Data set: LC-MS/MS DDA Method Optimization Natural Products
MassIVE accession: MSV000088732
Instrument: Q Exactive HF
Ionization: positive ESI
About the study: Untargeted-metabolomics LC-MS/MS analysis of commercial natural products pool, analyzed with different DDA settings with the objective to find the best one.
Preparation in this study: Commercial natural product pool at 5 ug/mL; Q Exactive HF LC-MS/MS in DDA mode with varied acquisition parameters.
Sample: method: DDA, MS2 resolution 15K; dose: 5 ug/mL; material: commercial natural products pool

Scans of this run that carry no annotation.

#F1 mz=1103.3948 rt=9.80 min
large (>20%)	847.445, 849.452
small (<20%)	325.126, 848.450, 232.977, 617.331, 505.242, 599.320, 278.938, 327.158, 201.074, 125.060, 1103.395, 669.357, 167.068, 271.114, 601.330

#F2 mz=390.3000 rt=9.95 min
large (>20%)	390.300, 218.254
small (<20%)	74.097, 303.339, 64.904

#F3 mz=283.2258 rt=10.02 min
large (>20%)	283.225
small (<20%)	95.086, 81.071, 69.071, 57.071, 89.060, 55.055, 182.175

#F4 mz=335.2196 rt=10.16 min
large (>20%)	335.220
small (<20%)	259.219, 303.324, 196.012, 210.945, 99.094, 91.054, 88.862

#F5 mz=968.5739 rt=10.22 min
large (>20%)	968.571, 489.283, 502.278, 345.205, 195.063, 180.063, 811.497, 936.535
small (<20%)	940.568, 457.254, 474.279, 303.329, 152.068, 459.269, 409.234, 535.287, 491.291, 607.395, 291.242, 106.891, 333.693, 75.920

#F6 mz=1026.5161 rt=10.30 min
large (>20%)	397.235, 429.262, 636.311, 419.217
small (<20%)	174.050, 202.045, 214.045, 451.243, 213.037, 596.319, 172.034, 437.228, 436.182, 618.298, 131.008

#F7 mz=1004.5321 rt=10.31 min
large (>20%)	936.545, 397.236, 409.235, 429.261
small (<20%)	636.312, 214.045, 174.050, 213.038, 209.042, 453.226, 345.204, 427.245, 381.241, 607.396, 441.262, 419.216, 451.243, 618.303, 320.110, 596.321, 104.057, 202.045

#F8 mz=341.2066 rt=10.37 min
large (>20%)	341.206
small (<20%)	220.115, 303.334, 127.902, 65.976, 228.233, 235.960

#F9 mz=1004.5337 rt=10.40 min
large (>20%)	936.546, 397.235, 636.314, 429.262, 174.050
small (<20%)	409.236, 213.037, 214.046, 345.202, 427.244, 209.042, 607.392, 453.224, 202.045, 441.261, 596.317, 618.297, 419.216, 574.309, 381.239, 451.241, 582.303

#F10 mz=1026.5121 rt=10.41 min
large (>20%)	397.235, 429.261, 636.311, 419.217
small (<20%)	174.050, 214.045, 202.045, 451.243, 213.037, 596.317, 131.008, 172.034, 626.265, 240.022, 387.190

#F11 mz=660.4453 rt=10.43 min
large (>20%)	74.097
small (<20%)	184.889, 252.877, 320.865, 57.071, 382.374, 625.226, 334.291

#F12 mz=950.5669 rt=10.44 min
large (>20%)	950.561, 423.251
small (<20%)	882.466, 345.203, 209.042, 441.258, 219.024, 455.277, 467.243, 395.257, 628.348, 223.059, 320.111, 596.323, 409.234, 334.127, 918.532, 621.419, 124.049, 413.266, 299.199, 443.279
